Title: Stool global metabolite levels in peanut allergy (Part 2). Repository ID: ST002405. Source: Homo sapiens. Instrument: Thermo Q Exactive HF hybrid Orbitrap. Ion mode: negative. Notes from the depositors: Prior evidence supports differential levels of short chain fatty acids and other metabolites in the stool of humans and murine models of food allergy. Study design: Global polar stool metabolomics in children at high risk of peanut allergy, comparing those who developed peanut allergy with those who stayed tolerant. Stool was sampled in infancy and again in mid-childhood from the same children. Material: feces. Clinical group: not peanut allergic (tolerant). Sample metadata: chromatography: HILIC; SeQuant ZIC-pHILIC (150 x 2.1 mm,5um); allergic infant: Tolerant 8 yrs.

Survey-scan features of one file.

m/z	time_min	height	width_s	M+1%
195.0988	11.01	8.0e4	20	-
227.0226	11.04	1.4e5	19	-
130.0502	11.04	1.2e5	10	-
262.0390	11.04	1.1e5	28	-
99.0442	11.04	1.0e5	15	-
176.0435	11.04	9.5e4	17	-
195.0008	11.04	9.0e4	19	-
117.0185	11.04	4.8e4	8	-
96.9687	11.05	8.2e4	51	-
185.0449	11.05	7.3e4	31	-
103.0504	11.05	4.6e4	11	-
165.0565	11.08	9.9e4	13	-
123.0605	11.08	7.9e4	5	-
154.0968	11.08	5.3e4	16	-
103.0500	11.08	5.2e4	7	-
155.0587	11.08	4.5e4	12	-
229.0827	11.10	1.4e5	33	-
309.1092	11.10	1.3e5	23	-
177.0221	11.10	1.1e5	14	-
115.0756	11.10	1.0e5	32	-
146.0564	11.10	9.7e4	13	-
131.0706	11.10	6.5e4	21	-
74.9926	11.10	5.9e4	22	-
89.0381	11.10	4.4e4	16	-
212.0560	11.12	1.5e5	29	-
349.0926	11.12	1.1e5	19	-
202.0827	11.12	8.6e4	16	-
330.1190	11.12	8.2e4	13	-
277.0564	11.12	7.4e4	19	-
240.0875	11.12	6.5e4	14	-
115.0391	11.12	6.3e4	17	-
309.0825	11.12	5.5e4	43	-
229.0716	11.12	5.2e4	21	-
217.0462	11.12	5.1e4	27	-
383.0995	11.12	4.7e4	17	-
305.1352	11.14	3.1e5	15	-
233.0664	11.14	1.5e5	37	-
131.0453	11.14	1.5e5	18	-
269.1142	11.14	1.1e5	16	-
245.0775	11.14	1.1e5	17	-
194.0453	11.14	8.9e4	16	-
311.0983	11.14	8.3e4	59	-
182.0452	11.14	8.3e4	8	-
265.0564	11.14	6.8e4	34	-
269.0877	11.14	6.5e4	33	-
257.0775	11.14	6.1e4	17	-
131.0899	11.14	6.0e4	17	-
126.0552	11.14	4.5e4	19	-
92.0205	11.14	4.5e4	20	-
187.0502	11.17	2.3e5	19	20
122.0017	11.17	1.4e5	13	-
244.0823	11.17	9.3e4	16	-
272.0623	11.17	8.7e4	18	-
264.1088	11.17	6.5e4	32	-
98.0238	11.17	6.0e4	20	-
76.9689	11.17	5.8e4	17	-
292.1040	11.17	5.6e4	19	-
90.0266	11.17	5.2e4	26	-
342.1119	11.17	5.2e4	11	-
201.0761	11.17	4.6e4	7	-
291.0720	11.17	4.5e4	13	-
184.0608	11.17	4.5e4	33	-
231.0871	11.19	1.8e5	17	17
171.0292	11.19	1.7e5	19	-
268.1036	11.19	1.5e5	11	-
87.0077	11.19	1.3e5	48	-
91.0389	11.19	1.0e5	18	-
386.0934	11.19	9.1e4	15	-
300.1198	11.19	6.7e4	44	-
207.0328	11.19	6.3e4	19	-
247.0458	11.19	6.2e4	37	-
259.1295	11.19	6.2e4	10	-
103.9980	11.19	5.5e4	35	-
231.0699	11.19	5.4e4	22	-
160.0609	11.19	5.4e4	16	-
203.0669	11.19	5.2e4	12	-
233.1543	11.19	4.6e4	13	-
259.0938	11.19	4.6e4	22	-
375.1080	11.22	2.8e5	17	24
189.0764	11.22	2.4e5	14	-
203.0556	11.22	1.7e5	80	-
275.0886	11.22	8.4e4	19	-
193.0844	11.22	6.9e4	11	-
314.0879	11.22	6.9e4	15	-
275.0775	11.22	6.7e4	15	-
182.0457	11.22	5.7e4	9	-
117.0185	11.22	5.1e4	21	-
381.0847	11.22	5.0e4	13	-
271.0934	11.22	4.5e4	14	-
269.0666	11.25	1.9e5	17	-
119.0340	11.25	1.7e5	14	-
85.0284	11.25	1.3e5	18	-
215.0322	11.25	9.4e4	17	-
92.0464	11.25	8.9e4	9	-
141.0161	11.25	7.1e4	10	-
285.0727	11.25	5.8e4	13	-
327.0836	11.25	4.9e4	6	-
169.0499	11.25	4.7e4	30	-
320.0984	11.25	4.7e4	7	-
143.0343	11.27	2.1e5	20	-
